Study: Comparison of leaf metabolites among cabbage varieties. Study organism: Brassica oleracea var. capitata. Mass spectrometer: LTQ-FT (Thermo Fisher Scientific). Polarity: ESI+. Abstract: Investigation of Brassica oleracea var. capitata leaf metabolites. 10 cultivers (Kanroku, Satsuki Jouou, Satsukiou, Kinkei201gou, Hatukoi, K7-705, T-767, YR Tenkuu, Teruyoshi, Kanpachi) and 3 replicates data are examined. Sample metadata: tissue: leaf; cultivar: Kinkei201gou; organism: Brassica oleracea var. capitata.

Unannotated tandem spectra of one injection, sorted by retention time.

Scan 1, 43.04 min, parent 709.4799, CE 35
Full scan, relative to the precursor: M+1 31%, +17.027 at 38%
597.417 | 100
611.628 | 3

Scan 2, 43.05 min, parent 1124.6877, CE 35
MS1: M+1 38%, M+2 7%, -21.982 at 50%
994.532 | 6
995.598 | 7
1038.651 | 3
1065.666 | 81
1066.640 | 100
1096.665 | 4
1105.766 | 23
1106.688 | 23

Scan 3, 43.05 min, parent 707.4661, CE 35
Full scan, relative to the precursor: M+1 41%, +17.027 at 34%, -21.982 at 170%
469.342 | 7
503.254 | 5
521.455 | 12
573.496 | 3
577.478 | 6
595.469 | 100
609.388 | 10
689.440 | 4

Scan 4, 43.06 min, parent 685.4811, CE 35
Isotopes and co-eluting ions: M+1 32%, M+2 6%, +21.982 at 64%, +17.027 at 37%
251.065 | 26
277.064 | 48
333.040 | 45
385.109 | 29
427.181 | 38
573.403 | 100
587.255 | 41
605.503 | 43
667.319 | 43
668.431 | 26

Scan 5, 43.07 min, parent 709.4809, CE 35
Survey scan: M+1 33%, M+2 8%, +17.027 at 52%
597.040 | 31
597.645 | 100
611.450 | 3
691.418 | 6

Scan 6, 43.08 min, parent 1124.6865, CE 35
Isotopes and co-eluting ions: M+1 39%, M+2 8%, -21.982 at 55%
994.617 | 5
995.644 | 6
1038.692 | 3
1065.644 | 87
1066.631 | 100
1105.672 | 21
1106.661 | 25

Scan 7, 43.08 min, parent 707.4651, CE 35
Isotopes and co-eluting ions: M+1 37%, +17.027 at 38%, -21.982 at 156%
595.539 | 100
609.433 | 3
613.522 | 6
689.567 | 3

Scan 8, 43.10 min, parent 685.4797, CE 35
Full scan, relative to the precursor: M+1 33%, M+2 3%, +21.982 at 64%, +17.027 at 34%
373.181 | 32
425.132 | 22
427.282 | 24
573.370 | 100
587.464 | 93
588.272 | 23
605.992 | 24
653.283 | 42
666.426 | 27
667.257 | 28

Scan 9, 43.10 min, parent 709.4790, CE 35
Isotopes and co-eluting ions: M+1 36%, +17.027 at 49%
597.447 | 100

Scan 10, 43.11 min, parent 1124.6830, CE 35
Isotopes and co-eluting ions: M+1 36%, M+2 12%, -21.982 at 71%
994.601 | 7
995.698 | 6
1037.647 | 3
1065.661 | 100
1066.653 | 95
1095.660 | 4
1105.655 | 23
1106.641 | 25

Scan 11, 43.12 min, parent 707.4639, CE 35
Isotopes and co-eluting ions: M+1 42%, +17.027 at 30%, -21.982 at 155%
407.330 | 4
451.363 | 3
521.341 | 6
595.420 | 100
609.344 | 7
613.494 | 5
689.379 | 4

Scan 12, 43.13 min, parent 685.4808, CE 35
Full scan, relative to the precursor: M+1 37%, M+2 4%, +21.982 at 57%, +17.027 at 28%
407.120 | 34
426.187 | 41
429.045 | 27
447.068 | 21
573.490 | 100
587.519 | 80
612.512 | 24
627.419 | 38
639.491 | 22
667.456 | 21

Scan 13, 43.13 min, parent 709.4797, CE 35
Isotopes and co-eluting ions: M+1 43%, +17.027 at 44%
596.974 | 29
597.575 | 100
611.417 | 4
691.316 | 4

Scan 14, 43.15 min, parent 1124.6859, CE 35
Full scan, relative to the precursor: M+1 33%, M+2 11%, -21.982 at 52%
994.581 | 6
995.602 | 7
1038.708 | 4
1065.694 | 81
1066.658 | 100
1096.721 | 4
1105.648 | 18
1106.676 | 23

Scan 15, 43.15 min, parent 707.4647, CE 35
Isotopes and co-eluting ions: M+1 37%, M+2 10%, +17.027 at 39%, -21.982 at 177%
301.342 | 3
317.386 | 4
451.277 | 4
512.257 | 3
529.247 | 3
545.369 | 4
573.567 | 4
595.448 | 100
609.620 | 6
613.436 | 10

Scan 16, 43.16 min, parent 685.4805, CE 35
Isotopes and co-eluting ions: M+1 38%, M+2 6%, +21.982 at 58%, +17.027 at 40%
406.905 | 33
425.302 | 65
429.434 | 24
473.304 | 27
517.221 | 66
542.346 | 24
573.595 | 34
587.757 | 100
625.294 | 49
667.965 | 32

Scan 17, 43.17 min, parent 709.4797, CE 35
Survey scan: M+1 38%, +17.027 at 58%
596.829 | 34
597.506 | 100
691.418 | 3

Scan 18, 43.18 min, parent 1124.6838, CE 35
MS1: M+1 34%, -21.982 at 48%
994.634 | 7
995.616 | 6
1037.644 | 3
1038.625 | 4
1065.667 | 100
1066.645 | 99
1095.706 | 3
1096.647 | 4
1105.664 | 22
1106.653 | 25

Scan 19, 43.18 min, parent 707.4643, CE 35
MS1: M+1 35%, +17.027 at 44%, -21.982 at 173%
503.362 | 3
573.399 | 4
595.477 | 100
609.295 | 4
613.339 | 3
689.433 | 8

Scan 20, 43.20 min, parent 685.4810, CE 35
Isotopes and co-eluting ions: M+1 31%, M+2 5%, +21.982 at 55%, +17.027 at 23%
329.667 | 33
407.224 | 33
425.428 | 45
473.556 | 85
573.390 | 100
574.314 | 31
586.961 | 31
587.727 | 71
605.638 | 36
669.185 | 35

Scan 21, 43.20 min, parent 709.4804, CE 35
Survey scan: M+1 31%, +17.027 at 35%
596.311 | 5
597.563 | 100
611.494 | 4

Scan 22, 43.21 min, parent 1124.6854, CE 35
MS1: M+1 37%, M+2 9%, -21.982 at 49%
994.587 | 7
995.688 | 7
1037.657 | 4
1038.677 | 4
1065.633 | 100
1066.613 | 95
1095.653 | 4
1096.572 | 3
1105.638 | 22
1106.623 | 24

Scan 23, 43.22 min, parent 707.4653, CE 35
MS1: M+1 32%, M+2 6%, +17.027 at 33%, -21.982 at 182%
447.285 | 4
453.468 | 3
469.218 | 4
595.537 | 100
609.597 | 9
613.602 | 5
689.470 | 5

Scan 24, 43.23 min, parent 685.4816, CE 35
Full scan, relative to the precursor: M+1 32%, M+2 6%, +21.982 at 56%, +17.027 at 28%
240.981 | 30
331.049 | 23
407.172 | 100
466.674 | 23
544.287 | 29
568.392 | 29
573.372 | 67
587.444 | 80
591.457 | 63
667.436 | 72

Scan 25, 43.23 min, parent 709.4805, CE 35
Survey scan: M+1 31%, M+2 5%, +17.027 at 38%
597.411 | 100
691.531 | 3

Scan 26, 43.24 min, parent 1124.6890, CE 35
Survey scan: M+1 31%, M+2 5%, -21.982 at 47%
994.707 | 5
995.639 | 5
1038.726 | 4
1065.613 | 48
1066.646 | 100
1096.732 | 3
1105.654 | 9
1106.643 | 22

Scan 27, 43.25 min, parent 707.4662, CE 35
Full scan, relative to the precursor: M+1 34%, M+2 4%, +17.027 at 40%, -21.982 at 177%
447.170 | 4
469.368 | 4
521.545 | 4
577.396 | 3
595.560 | 100
612.584 | 3
613.348 | 10
689.394 | 4

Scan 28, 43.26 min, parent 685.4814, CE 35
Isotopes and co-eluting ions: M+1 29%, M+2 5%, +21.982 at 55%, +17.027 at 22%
278.914 | 19
347.336 | 26
407.124 | 60
573.621 | 71
587.482 | 100
605.773 | 34
641.223 | 24
650.586 | 29
653.221 | 42
667.220 | 64

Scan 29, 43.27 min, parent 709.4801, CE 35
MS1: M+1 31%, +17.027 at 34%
597.465 | 100
691.429 | 4

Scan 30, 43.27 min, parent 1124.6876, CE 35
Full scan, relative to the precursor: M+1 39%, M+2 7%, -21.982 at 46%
994.590 | 8
995.583 | 6
1037.662 | 3
1038.687 | 4
1065.696 | 100
1066.635 | 91
1095.725 | 3
1096.635 | 3
1105.686 | 23
1106.661 | 23
